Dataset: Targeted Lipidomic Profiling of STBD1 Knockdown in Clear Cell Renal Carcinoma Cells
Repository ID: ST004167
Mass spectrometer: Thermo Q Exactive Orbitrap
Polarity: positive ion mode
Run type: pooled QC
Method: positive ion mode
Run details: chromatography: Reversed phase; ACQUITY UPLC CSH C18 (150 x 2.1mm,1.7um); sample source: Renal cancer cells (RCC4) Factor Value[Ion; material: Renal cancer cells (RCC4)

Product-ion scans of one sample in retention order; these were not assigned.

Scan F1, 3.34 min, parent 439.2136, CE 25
Ion m/z: 88.1128; 102.1283; 389.9925; 404.0205
height: 35; 100; 8; 9

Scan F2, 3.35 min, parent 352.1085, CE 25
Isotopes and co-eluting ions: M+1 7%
Ion m/z: 95.1411; 97.4815; 102.1283; 171.5913; 178.4074
height: 9; 11; 100; 10; 10

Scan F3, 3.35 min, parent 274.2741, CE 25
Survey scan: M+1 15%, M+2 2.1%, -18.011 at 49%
Ion m/z: 185.9928; 274.2740
height: 1; 100

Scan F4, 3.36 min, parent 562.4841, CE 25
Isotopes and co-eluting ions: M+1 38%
Ion m/z: 113.0049; 160.0977; 180.0396; 219.1738; 284.2943; 337.1732; 347.3361; 562.4835
height: 8; 7; 7; 18; 49; 8; 8; 100

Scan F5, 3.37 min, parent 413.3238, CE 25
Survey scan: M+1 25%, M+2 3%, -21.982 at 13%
Ion m/z: 132.0476; 138.9340; 144.0498; 149.0747; 212.2377; 213.2413; 294.2784; 336.2906; 413.3221
height: 10; 7; 6; 39; 20; 22; 14; 37; 100

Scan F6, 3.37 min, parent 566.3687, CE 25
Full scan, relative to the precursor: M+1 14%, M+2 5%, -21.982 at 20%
Ion m/z: 385.1575; 437.8944; 480.6693; 566.3682
height: 2; 2; 2; 100

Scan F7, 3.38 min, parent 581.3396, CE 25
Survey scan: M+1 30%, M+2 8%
Ion m/z: 97.4817; 105.1941; 179.6436; 184.4324; 457.0690; 563.2664; 581.3382
height: 40; 13; 10; 11; 13; 13; 100

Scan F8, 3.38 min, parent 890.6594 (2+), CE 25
Ion m/z: 87.0449; 97.4836; 99.0809; 101.0965; 111.7531; 115.0759; 116.5083; 117.0913; 122.0140; 127.2874; 157.1226; 175.1327; 184.0734; 196.1465; 230.2063; 233.1741; 309.5817; 323.1718; 444.5434; 643.6337; 1147.4070; 1689.3800
height: 33; 100; 28; 28; 19; 44; 19; 64; 17; 20; 27; 41; 40; 17; 27; 30; 21; 21; 19; 21; 27; 24

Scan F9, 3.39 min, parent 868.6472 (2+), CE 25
Ion m/z: 76.6141; 79.5439; 81.0707; 87.0448; 97.4833; 99.0806; 101.0967; 108.0861; 115.0760; 117.0914; 128.7890; 130.0418; 149.4009; 157.1231; 163.0163; 163.2875; 175.1333; 233.1756; 370.9057; 680.4143; 965.2910; 1350.1360
height: 16; 15; 17; 45; 38; 19; 19; 20; 53; 100; 16; 16; 15; 16; 17; 14; 59; 30; 18; 18; 21; 19

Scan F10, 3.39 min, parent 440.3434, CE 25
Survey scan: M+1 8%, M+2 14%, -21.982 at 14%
Ion m/z: 97.4850; 122.8896; 440.3440
height: 18; 16; 100

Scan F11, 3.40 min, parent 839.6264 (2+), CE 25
Ion m/z: 80.5230; 87.0447; 93.8241; 97.2745; 97.4844; 99.0810; 101.0967; 106.5495; 108.0860; 115.0757; 117.0914; 137.1073; 142.1969; 157.1230; 166.1285; 175.1328; 184.0735; 204.1545; 233.1738; 262.1961; 291.2173; 367.2676
height: 6; 36; 6; 6; 11; 24; 21; 6; 32; 39; 100; 10; 6; 32; 7; 77; 7; 8; 38; 7; 14; 6

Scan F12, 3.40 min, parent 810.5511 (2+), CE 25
Ion m/z: 77.3143; 78.6283; 89.0602; 89.0651; 97.4814; 102.1727; 125.0262; 133.0774; 133.0864; 177.1121; 184.0734; 198.7410; 227.2007; 228.2045; 275.4590; 659.9727; 694.3127; 1137.8069; 1502.5848
height: 5; 5; 22; 5; 12; 5; 5; 5; 17; 9; 9; 5; 100; 8; 7; 6; 7; 6; 7

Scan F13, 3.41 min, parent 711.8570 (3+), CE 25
Ion m/z: 81.0707; 87.3684; 97.4809; 104.3589; 115.0758; 115.3735; 117.0912; 154.2309; 178.5205; 208.0157; 226.3616; 1312.1373
height: 17; 17; 100; 19; 31; 17; 41; 16; 19; 19; 20; 24

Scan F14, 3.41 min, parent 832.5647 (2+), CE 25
Ion m/z: 82.5598; 87.0449; 87.3198; 89.0604; 97.4787; 97.4851; 104.8063; 109.1285; 125.5243; 133.0864; 140.0826; 157.0201; 184.0736; 217.9925; 227.2003; 445.6312; 738.6972; 919.5676; 1070.5876
height: 12; 10; 10; 21; 23; 21; 10; 12; 11; 24; 11; 11; 26; 11; 100; 15; 13; 12; 12

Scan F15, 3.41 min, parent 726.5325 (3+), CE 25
Ion m/z: 97.4837; 108.8347; 110.0550; 115.0757; 117.0916; 133.0861; 339.3909; 373.5282; 495.2961; 510.8644; 547.6584; 592.4518; 726.5301
height: 71; 45; 40; 43; 100; 44; 41; 40; 44; 45; 55; 97; 76

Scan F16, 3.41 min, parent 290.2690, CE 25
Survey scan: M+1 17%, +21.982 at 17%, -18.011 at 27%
Ion m/z: 79.0458; 187.9882; 227.0228; 242.2478; 290.2684
height: 5; 6; 7; 13; 100

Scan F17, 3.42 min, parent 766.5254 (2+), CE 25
Ion m/z: 89.0604; 97.4841; 133.0860; 152.7482; 169.5283; 177.1126; 178.9198; 227.1800; 227.2005; 228.6709; 236.4437; 429.9779; 433.8552; 580.6129
height: 19; 9; 7; 7; 7; 7; 8; 13; 100; 7; 7; 7; 7; 28

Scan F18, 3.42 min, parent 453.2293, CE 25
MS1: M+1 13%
Ion m/z: 102.1283; 316.8705
height: 100; 4

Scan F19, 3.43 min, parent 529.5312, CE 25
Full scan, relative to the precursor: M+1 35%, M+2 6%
Ion m/z: 104.1077; 184.0736; 194.2084; 200.1996; 256.2634; 284.2948; 304.0941; 515.5930
height: 12; 14; 4; 4; 100; 6; 4; 4

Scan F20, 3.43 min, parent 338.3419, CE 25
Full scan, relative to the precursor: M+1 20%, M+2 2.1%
Ion m/z: 81.0703; 83.0863; 88.1127; 95.0861; 97.1015; 111.1175; 128.1066; 135.1174; 142.1228; 149.1328; 281.0758; 291.8340; 303.3030; 321.3156; 338.3411
height: 14; 31; 100; 23; 20; 14; 11; 13; 10; 9; 11; 9; 14; 21; 65

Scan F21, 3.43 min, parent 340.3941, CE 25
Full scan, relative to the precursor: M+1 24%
Ion m/z: 117.0490; 139.8438; 165.7919; 203.8559; 340.3938
height: 2; 2; 2; 2; 100

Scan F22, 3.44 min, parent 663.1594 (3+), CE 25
Ion m/z: 82.4576; 87.0446; 97.4802; 99.0809; 115.0758; 115.9079; 117.0914; 141.7927; 148.9013; 175.1337; 459.5804; 495.2646; 551.3284; 594.4055; 607.3895; 1104.4261
height: 21; 34; 41; 22; 36; 24; 72; 21; 25; 41; 33; 100; 100; 27; 98; 27

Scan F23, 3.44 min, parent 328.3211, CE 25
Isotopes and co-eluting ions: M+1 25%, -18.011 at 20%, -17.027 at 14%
Ion m/z: 112.1214; 226.8837; 311.2925; 328.3201
height: 17; 24; 29; 100

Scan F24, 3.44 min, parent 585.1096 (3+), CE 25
Ion m/z: 86.2615; 97.4802; 117.0911; 157.1229; 165.0890; 195.3849; 247.5369; 337.8053; 338.7451; 580.5933
height: 29; 34; 35; 39; 29; 32; 32; 31; 27; 100

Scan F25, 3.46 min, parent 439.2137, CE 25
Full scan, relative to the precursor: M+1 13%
Ion m/z: 88.1125; 102.1282; 128.0983; 199.8023
height: 46; 100; 8; 8

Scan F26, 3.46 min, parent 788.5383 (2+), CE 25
Ion m/z: 81.0427; 89.0551; 89.0603; 93.3863; 97.4834; 133.0861; 152.9545; 160.0585; 227.2001; 228.2038; 302.5466; 322.4273; 387.0746; 429.8234; 966.8306; 987.7593; 1392.2335
height: 5; 6; 24; 6; 12; 15; 5; 5; 100; 6; 5; 5; 5; 5; 6; 7; 6

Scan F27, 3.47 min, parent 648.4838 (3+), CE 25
Ion m/z: 81.2741; 87.0449; 99.5119; 101.0958; 117.0913; 175.1331; 185.4393; 233.1761; 451.2932; 496.2392; 579.2402; 609.5111; 815.0159
height: 25; 51; 28; 30; 100; 69; 28; 34; 27; 28; 30; 32; 29

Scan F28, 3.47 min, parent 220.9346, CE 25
Ion m/z: 83.8689; 90.9772
height: 9; 100

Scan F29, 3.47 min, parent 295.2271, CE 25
Ion m/z: 93.8812; 95.0857; 145.1465; 164.9208; 166.0422; 240.2638; 266.8918; 277.2155; 295.2260
height: 24; 27; 24; 33; 27; 24; 100; 30; 59

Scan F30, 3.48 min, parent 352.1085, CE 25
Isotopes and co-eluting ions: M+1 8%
Ion m/z: 102.1283; 177.1391; 207.1512
height: 100; 6; 6

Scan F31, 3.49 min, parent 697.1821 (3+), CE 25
Ion m/z: 76.1230; 97.4782; 97.4844; 99.0802; 115.0759; 117.0913; 175.1332; 268.3210; 398.0391; 465.6533; 481.6084; 483.6976; 518.2161; 657.4792; 677.2332; 919.9997; 925.4219; 1112.5007; 1170.2322; 1536.6132; 2059.8748
height: 34; 61; 100; 32; 43; 87; 44; 27; 31; 40; 30; 39; 31; 38; 42; 36; 35; 35; 34; 36; 50

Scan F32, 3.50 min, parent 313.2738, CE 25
Ion m/z: 85.1030; 109.9069; 296.3313; 313.2721
height: 67; 100; 88; 82

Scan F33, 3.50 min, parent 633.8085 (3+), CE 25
Ion m/z: 85.8575; 87.0447; 97.4823; 101.8261; 115.0757; 117.0912; 132.2311; 155.3118; 175.1328; 214.6772; 229.4942; 235.9152; 355.9092; 375.8551; 1338.1902
height: 25; 38; 81; 27; 35; 100; 31; 27; 67; 31; 33; 35; 26; 29; 38

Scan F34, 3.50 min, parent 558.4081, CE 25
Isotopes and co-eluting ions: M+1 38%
Ion m/z: 89.1166; 102.1282; 252.7515; 272.8818; 535.3904
height: 11; 100; 9; 9; 9

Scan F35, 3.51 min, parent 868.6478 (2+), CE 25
Ion m/z: 87.0449; 97.0653; 97.4849; 99.0810; 101.0968; 108.0862; 115.0758; 117.0913; 137.1067; 157.1220; 159.1378; 175.1330; 184.0743; 204.1527; 215.1642; 233.1746; 259.5474; 291.2159; 309.2267; 349.2560; 483.3549; 1210.6473
height: 28; 7; 7; 25; 20; 18; 51; 100; 6; 32; 7; 73; 6; 7; 9; 34; 7; 15; 7; 6; 7; 6

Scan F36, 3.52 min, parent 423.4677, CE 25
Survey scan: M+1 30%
Ion m/z: 186.0272; 218.7538; 423.4673
height: 2; 2; 100

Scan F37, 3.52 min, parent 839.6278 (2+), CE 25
Ion m/z: 87.0444; 97.4811; 108.0861; 115.0761; 117.0914; 172.7581; 175.1334; 184.0746; 190.9078; 230.7739; 233.1750; 251.0402; 522.0261; 553.5291; 620.2050; 751.6400; 1393.5580
height: 31; 100; 28; 47; 62; 20; 54; 32; 25; 29; 21; 23; 22; 27; 23; 22; 26

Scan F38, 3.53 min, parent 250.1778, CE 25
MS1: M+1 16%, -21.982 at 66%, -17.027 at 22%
Ion m/z: 241.9875; 250.1783
height: 16; 100

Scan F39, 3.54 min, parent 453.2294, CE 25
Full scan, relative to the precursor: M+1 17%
Ion m/z: 102.1283; 189.8204; 416.6849
height: 100; 3; 3

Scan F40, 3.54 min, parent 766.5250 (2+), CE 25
Ion m/z: 80.6549; 89.0603; 97.4806; 107.3750; 111.3728; 115.5828; 116.9948; 124.9558; 125.4160; 133.0861; 144.2227; 163.1190; 181.3856; 227.2006; 246.0953; 465.3406; 510.5460; 910.0498; 944.1976
height: 6; 22; 12; 6; 7; 6; 7; 6; 5; 12; 7; 6; 8; 100; 7; 7; 6; 7; 7

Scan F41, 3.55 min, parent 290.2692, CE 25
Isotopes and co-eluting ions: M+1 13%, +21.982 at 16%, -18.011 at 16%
Ion m/z: 88.9971; 90.9774; 99.9062; 242.2485; 290.2685
height: 5; 5; 5; 6; 100

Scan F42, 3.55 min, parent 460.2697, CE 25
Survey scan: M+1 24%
Ion m/z: 119.0856; 135.0807; 149.0270; 202.9110
height: 100; 28; 23; 22

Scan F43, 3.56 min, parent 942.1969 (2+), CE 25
Ion m/z: 97.4840; 115.0755; 117.0911; 171.2384; 175.1329; 229.9869; 309.7838; 375.3843; 580.4837; 632.0991; 1297.6670; 1816.0208; 1819.6100
height: 59; 46; 100; 33; 60; 35; 32; 32; 59; 39; 37; 43; 39

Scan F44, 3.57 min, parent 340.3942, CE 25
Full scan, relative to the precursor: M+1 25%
Ion m/z: 118.0349; 119.0305; 121.8491; 289.2744; 298.2098; 340.3942
height: 4; 4; 4; 3; 4; 100

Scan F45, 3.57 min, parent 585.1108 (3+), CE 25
Ion m/z: 81.5050; 87.0447; 89.0036; 97.4840; 99.8655; 101.1050; 108.0863; 114.1071; 115.0759; 117.0914; 118.0951; 155.3871; 164.0560; 233.1752; 366.3496; 442.5716; 550.8130; 573.6764; 955.6498
height: 21; 45; 18; 25; 23; 23; 26; 20; 26; 100; 23; 18; 20; 23; 25; 25; 24; 22; 25

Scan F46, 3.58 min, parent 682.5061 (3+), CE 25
Ion m/z: 88.3910; 93.8965; 97.4816; 99.0813; 104.1085; 117.0914; 151.8641; 216.6919; 339.8136; 430.4137; 532.7790; 736.9706; 1782.6343
height: 30; 29; 100; 33; 31; 100; 31; 43; 34; 43; 34; 33; 40

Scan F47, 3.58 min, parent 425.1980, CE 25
Ion m/z: 88.1127; 90.9773; 218.1627; 220.9343; 221.1649; 315.8659; 382.7518
height: 90; 44; 40; 100; 40; 42; 46

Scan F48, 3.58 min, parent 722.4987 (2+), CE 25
Ion m/z: 89.0604; 97.4843; 103.5169; 120.0582; 133.0855; 188.4658; 211.5778; 227.2006; 246.7274; 505.3807
height: 27; 22; 14; 15; 18; 13; 12; 100; 18; 14

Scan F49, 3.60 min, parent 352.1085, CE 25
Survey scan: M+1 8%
Ion m/z: 87.0554; 89.9904; 102.1283; 103.9989; 226.8401; 286.1288
height: 4; 4; 100; 4; 4; 4

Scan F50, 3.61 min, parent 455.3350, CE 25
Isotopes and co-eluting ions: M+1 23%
Ion m/z: 83.9379; 116.0997; 128.9799; 179.9588; 261.8179; 455.3344
height: 4; 4; 4; 4; 4; 100

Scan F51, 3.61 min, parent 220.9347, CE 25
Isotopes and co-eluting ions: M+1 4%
Ion m/z: 81.1505; 90.0065; 90.9773; 96.7867; 97.4811; 141.6185; 160.6511; 179.5882; 180.9218
height: 8; 6; 100; 7; 31; 6; 8; 8; 7

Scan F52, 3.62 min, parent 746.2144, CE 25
Ion m/z: 89.0605; 117.0917; 175.1331; 184.0732; 321.6746; 514.4780; 536.1053; 580.5590
height: 38; 50; 36; 40; 31; 33; 30; 100

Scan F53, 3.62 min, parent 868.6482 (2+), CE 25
Ion m/z: 87.0447; 97.4824; 99.0808; 101.0966; 108.0861; 111.3766; 115.0758; 117.0914; 118.0940; 137.1066; 157.1224; 159.1388; 175.1332; 233.1748; 291.2185; 349.2585; 425.3128; 610.3688; 666.7086; 666.8194; 921.4312; 1248.4790
height: 39; 14; 21; 22; 27; 5; 51; 100; 6; 13; 27; 7; 74; 44; 9; 6; 5; 5; 6; 6; 5; 6

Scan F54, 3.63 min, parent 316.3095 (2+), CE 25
Ion m/z: 75.8731; 82.4590; 84.0812; 97.4798; 140.1436; 148.1143; 266.8937; 279.7653; 316.3098; 450.4219; 492.4753; 493.4796; 518.4908; 519.4954; 555.6483
height: 4; 4; 4; 5; 49; 4; 25; 10; 31; 5; 100; 19; 23; 5; 4

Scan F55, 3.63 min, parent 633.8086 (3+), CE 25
Ion m/z: 77.4416; 82.2245; 84.8439; 87.0451; 97.4803; 97.4858; 108.0862; 115.0754; 117.0915; 128.9301; 147.0762; 175.1333; 201.6766; 233.1748; 247.9921; 311.0675; 1063.6840; 1281.1992; 1444.5762; 1855.3340
height: 24; 24; 24; 29; 74; 31; 39; 44; 100; 23; 22; 52; 23; 30; 27; 30; 35; 30; 38; 34

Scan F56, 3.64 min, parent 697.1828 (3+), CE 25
Ion m/z: 77.7600; 97.4807; 117.0910; 157.1228; 224.5598; 268.1836; 580.4691; 914.2231; 1586.1886
height: 28; 39; 86; 30; 33; 32; 100; 30; 40

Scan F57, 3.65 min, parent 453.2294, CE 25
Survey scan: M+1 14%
Ion m/z: 81.9861; 95.0862; 102.1283; 183.1372; 194.0346; 275.1051
height: 3; 3; 100; 3; 3; 3

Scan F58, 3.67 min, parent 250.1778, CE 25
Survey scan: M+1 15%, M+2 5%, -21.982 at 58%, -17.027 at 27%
Ion m/z: 96.1122; 145.8903; 173.0165; 241.9873; 250.1783
height: 7; 8; 7; 10; 100

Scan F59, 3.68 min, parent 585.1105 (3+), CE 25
Ion m/z: 97.4826; 99.0809; 108.0861; 115.0755; 117.0913; 129.2541; 171.3047; 175.1329; 180.9384; 226.4357; 233.1741; 354.3914; 422.6373; 587.7220; 626.1829; 761.9575; 1358.2656; 1488.0927
height: 100; 37; 70; 69; 98; 35; 43; 81; 44; 37; 43; 52; 39; 46; 42; 48; 48; 48

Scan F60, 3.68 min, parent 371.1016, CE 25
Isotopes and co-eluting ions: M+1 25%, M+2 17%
Ion m/z: 75.8988; 91.0579; 285.0102; 355.0707; 359.8752
height: 46; 50; 100; 83; 68

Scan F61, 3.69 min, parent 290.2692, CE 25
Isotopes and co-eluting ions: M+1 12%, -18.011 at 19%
Ion m/z: 90.9775; 138.0996; 159.8320; 179.9457; 242.2488; 251.0667; 272.0319; 290.2682
height: 5; 6; 5; 6; 9; 6; 7; 100

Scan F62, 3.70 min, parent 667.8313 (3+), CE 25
Ion m/z: 97.4840; 115.0762; 117.0916; 117.7825; 175.1333; 224.8508; 227.8314; 286.4568; 381.5840; 702.2855; 1290.2875; 1399.4404; 1496.1490; 1509.1863; 1556.4725
height: 100; 21; 63; 20; 46; 18; 19; 19; 19; 21; 24; 22; 25; 25; 24

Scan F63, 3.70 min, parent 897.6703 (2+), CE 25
Ion m/z: 87.0449; 97.4821; 99.0807; 101.0964; 102.9727; 108.0861; 115.0757; 117.0914; 121.0050; 121.6574; 147.9595; 157.1228; 167.9298; 175.1328; 201.4890; 233.1750; 327.6932; 352.9479; 425.6195; 430.7737; 569.8441; 837.6113
height: 32; 28; 23; 18; 12; 28; 53; 100; 13; 18; 13; 15; 12; 77; 14; 38; 18; 14; 13; 15; 15; 15
